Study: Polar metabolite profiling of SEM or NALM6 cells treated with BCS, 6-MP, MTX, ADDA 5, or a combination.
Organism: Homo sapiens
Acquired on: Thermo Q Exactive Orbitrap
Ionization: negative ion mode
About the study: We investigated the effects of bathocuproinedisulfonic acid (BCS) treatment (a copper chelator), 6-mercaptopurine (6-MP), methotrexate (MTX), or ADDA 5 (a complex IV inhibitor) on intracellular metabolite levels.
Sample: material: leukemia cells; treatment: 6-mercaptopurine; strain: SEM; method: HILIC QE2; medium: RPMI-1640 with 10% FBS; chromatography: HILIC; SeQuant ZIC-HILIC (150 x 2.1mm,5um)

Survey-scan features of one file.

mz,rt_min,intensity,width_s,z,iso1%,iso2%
147.031,8.17,6.1e6,6,-,-,-
173.010,8.17,4.1e6,7,1,7,-
201.052,8.27,2.1e7,7,-,-,-
103.004,8.32,7.2e7,9,1,3,1
135.031,8.34,3.0e8,10,1,5,1
163.026,8.34,1.7e8,9,1,6,1
165.041,8.34,8.7e7,7,1,5,-
279.053,8.34,5.5e7,3,1,8,2
307.048,8.34,4.4e7,6,1,12,-
309.063,8.34,1.6e7,3,1,10,3
278.057,8.34,1.4e7,3,-,-,-
394.965,8.34,1.3e7,6,-,-,-
306.052,8.34,1.3e7,3,-,-,-
308.066,8.34,3.4e6,3,-,-,-
320.998,8.34,2.9e6,4,-,-,-
257.981,8.39,4.3e6,3,1,13,8
365.993,8.48,5.5e6,9,-,-,-
334.047,8.48,5.1e6,9,-,-,-
335.043,8.49,2.0e7,10,1,11,-
309.046,8.49,4.6e6,8,1,15,-
289.037,8.51,3.4e6,7,1,9,-
99.009,8.54,5.0e6,6,-,-,-
145.015,8.56,1.2e9,10,1,6,-
115.005,8.56,4.6e7,7,-,-,-
317.032,8.56,3.2e6,7,-,-,-
291.036,8.59,1.8e7,7,1,11,2
337.041,8.59,7.3e6,7,1,13,3
363.038,8.59,5.4e6,16,1,12,4
345.027,8.59,4.8e6,6,1,12,4
299.022,8.59,4.5e6,6,1,9,-
394.965,8.64,1.8e7,20,-,-,-
306.985,8.64,4.6e6,13,1,12,9
391.033,8.66,1.6e7,9,1,13,4
291.036,8.66,1.4e7,4,1,12,2
383.047,8.66,5.6e6,7,1,13,-
390.037,8.66,3.7e6,9,-,-,-
135.031,8.73,9.2e6,16,-,-,-
201.052,8.73,8.7e6,10,1,8,-
365.054,8.76,8.4e6,7,1,12,3
231.063,8.76,5.0e6,9,1,10,-
161.010,8.83,3.6e6,18,-,-,-
165.041,8.86,1.8e8,10,1,6,1
339.074,8.88,4.0e7,9,1,11,3
338.078,8.88,9.7e6,10,-,-,-
371.019,8.88,3.3e6,12,-,-,-
169.015,8.93,4.5e6,16,-,-,-
265.056,8.95,9.1e6,13,1,9,2
245.030,9.10,3.2e6,12,1,11,-
375.038,9.13,8.0e6,6,1,16,3
119.036,9.15,4.2e6,15,-,-,-
101.025,9.17,8.5e6,18,-,-,-
145.063,9.20,1.2e7,18,-,-,-
124.009,9.20,6.9e6,13,-,-,-
174.018,9.20,5.3e6,28,-,-,-
175.086,9.22,1.3e7,12,-,-,-
174.963,9.25,1.4e7,22,1,8,-
177.030,9.27,4.2e7,22,1,8,-
116.008,9.27,6.0e6,20,-,-,-
175.048,9.27,3.9e6,10,-,-,-
352.060,9.30,6.2e6,20,-,-,-
175.026,9.32,3.4e9,23,1,7,-
115.005,9.32,1.3e8,19,-,-,-
87.009,9.32,3.7e7,15,-,-,-
99.009,9.32,3.5e6,32,-,-,-
127.005,9.34,1.0e7,25,-,-,-
351.057,9.37,4.5e7,20,-,-,-
175.088,9.37,1.4e7,7,1,7,-
373.039,9.37,8.4e6,25,-,-,-
175.018,9.39,2.2e7,9,-,-,-
113.026,9.39,9.3e6,22,-,-,-
261.073,9.39,8.2e6,10,1,14,1
358.047,9.39,4.8e6,25,-,-,-
331.072,9.42,4.6e6,56,-,-,-
359.043,9.44,1.7e7,26,-,-,-
175.032,9.47,7.5e7,6,-,-,-
175.033,9.47,2.5e7,12,-,-,-
174.966,9.52,4.3e6,6,-,-,-
277.056,9.54,8.6e6,15,1,11,3
385.062,9.54,4.7e6,26,-,-,-
381.981,9.54,3.7e6,20,1,17,9
367.052,9.59,1.7e7,20,-,-,-
305.052,9.59,3.4e6,27,-,-,-
111.010,9.59,3.0e6,64,-,-,-
375.038,9.61,5.6e6,15,1,15,-
102.056,9.61,3.2e6,6,-,-,-
146.047,9.66,1.2e8,12,1,6,1
128.037,9.66,2.5e7,12,1,6,-
96.970,9.69,3.9e6,7,-,-,-
138.021,9.73,8.6e6,16,-,-,-
309.019,9.73,5.5e6,13,1,13,5
182.060,9.76,5.5e6,16,1,6,-
132.032,9.81,4.0e6,6,-,-,-
174.042,9.83,8.1e6,12,1,6,-
261.073,9.86,3.1e6,13,1,13,-
132.032,9.88,6.8e6,9,1,5,-
94.981,9.91,2.9e6,110,-,-,-
153.998,9.93,3.6e7,18,1,6,5
304.061,9.93,2.2e7,12,1,10,5
75.009,9.93,7.0e6,4,-,-,-
307.065,9.93,3.0e6,12,1,8,6
503.055,9.95,3.7e7,12,1,21,8
506.058,9.95,5.7e6,12,1,18,8
435.079,9.95,1.0e7,16,1,18,5
197.987,10.00,3.2e7,28,-,-,-
431.077,10.00,6.7e6,16,-,-,-
171.008,10.00,5.7e6,13,-,-,-
101.025,10.00,3.3e6,6,-,-,-
475.067,10.02,4.8e6,16,-,-,-
75.009,10.03,1.7e7,12,1,2,1
87.009,10.05,1.2e7,23,-,-,-
164.058,10.10,1.2e7,20,1,6,1
83.014,10.22,4.9e6,9,-,-,-
277.944,10.25,1.1e7,16,1,8,9
606.075,10.25,1.1e7,13,1,20,5
130.024,10.27,5.5e6,10,-,-,-
71.014,10.27,3.7e6,6,-,-,-
117.021,10.30,4.1e6,10,1,5,-
191.021,10.32,1.3e8,20,1,7,1
87.009,10.32,6.3e7,12,1,3,-
209.031,10.32,4.3e7,19,1,7,2
165.042,10.32,2.0e7,22,-,-,-
401.058,10.32,1.9e7,16,1,15,4
419.068,10.32,1.5e7,16,-,-,-
383.047,10.32,1.3e7,17,-,-,-
426.955,10.32,8.0e6,22,-,-,-
83.014,10.32,6.2e6,6,-,-,-
410.047,10.32,3.4e6,19,1,26,-
147.031,10.34,1.4e8,20,1,6,1
111.010,10.34,2.3e7,22,-,-,-
427.054,10.34,1.6e7,19,1,15,4
101.025,10.34,1.3e7,23,1,4,-
85.029,10.34,1.1e7,15,1,4,2
426.058,10.36,4.2e6,19,-,-,-
129.021,10.37,1.1e8,20,1,6,1
409.044,10.37,2.4e7,19,-,-,-
99.009,10.37,1.5e7,22,1,5,-
390.037,10.37,2.9e6,21,-,-,-
87.009,10.39,6.3e7,9,-,-,-
391.033,10.39,1.1e7,22,1,15,-
75.009,10.39,6.9e6,6,-,-,-
408.047,10.39,6.1e6,19,-,-,-
115.005,10.42,3.4e6,20,-,-,-
306.985,10.42,3.3e6,3,1,11,-
173.010,10.44,3.1e6,28,-,-,-
407.028,10.53,9.6e6,12,1,13,-
425.038,10.53,8.9e6,13,1,14,-
105.020,10.54,1.5e7,7,-,-,-
163.026,10.56,3.9e7,16,1,6,1
75.009,10.56,3.3e7,13,1,2,1
207.015,10.56,3.1e7,15,1,7,2
415.037,10.56,3.6e6,13,-,-,-
422.027,10.59,3.4e6,12,-,-,-
423.023,10.61,1.4e7,12,1,14,-
245.972,10.64,4.6e6,14,-,-,-
105.020,10.74,1.4e7,4,-,-,-
393.012,10.80,4.7e6,22,-,-,-
105.020,10.81,2.1e7,4,-,-,-
394.966,10.83,2.0e7,3,1,17,8
306.986,10.83,3.6e6,3,1,12,9
257.982,10.83,3.5e6,3,1,14,16
179.057,10.83,1.6e7,13,1,6,1
176.029,10.83,4.1e6,6,1,17,-
115.005,10.83,3.2e6,12,1,4,-
133.016,10.86,9.9e6,12,1,4,-
363.002,10.86,3.3e6,9,1,12,4
395.028,10.86,2.9e6,12,1,11,5
273.073,10.91,2.9e6,13,1,13,-
111.010,10.96,4.1e6,10,-,-,-
423.023,11.15,8.9e7,25,-,-,-
422.027,11.15,2.2e7,25,-,-,-
425.027,11.15,3.3e6,22,-,-,-
136.034,11.15,1.6e7,18,-,-,-
135.031,11.18,3.3e8,18,1,0,1
207.015,11.18,5.8e7,16,1,7,2
424.026,11.18,1.3e7,24,-,-,-
75.009,11.18,6.0e6,9,-,-,-
456.993,11.18,3.0e6,19,1,19,-
565.049,11.20,6.5e6,13,1,15,6
505.989,11.20,1.4e7,14,1,12,4
263.475,11.20,3.6e6,15,-,-,-
527.958,11.22,4.3e6,16,1,25,15
105.020,11.28,5.3e6,6,-,-,-
105.020,11.40,6.4e6,12,-,-,-
422.039,11.62,3.4e6,19,-,-,-
335.007,11.64,5.0e6,12,1,11,3
119.000,11.65,1.1e7,16,1,3,1
425.039,11.82,9.0e6,10,1,13,-
427.054,11.87,1.2e7,10,1,15,4
426.058,11.87,3.2e6,10,-,-,-
165.042,11.90,7.9e7,16,1,6,1
209.031,11.90,3.0e7,15,1,7,1
119.000,11.90,5.8e6,4,-,-,-
147.031,11.90,3.6e6,19,-,-,-
129.021,11.90,2.9e6,57,-,-,-
88.988,11.95,6.1e7,9,-,-,-
307.012,11.99,9.4e6,12,-,-,-
148.956,11.99,6.2e6,13,1,3,4
220.940,12.02,1.1e7,12,1,4,3
298.917,12.02,4.8e6,10,-,-,-
88.988,12.07,6.1e7,9,-,-,-
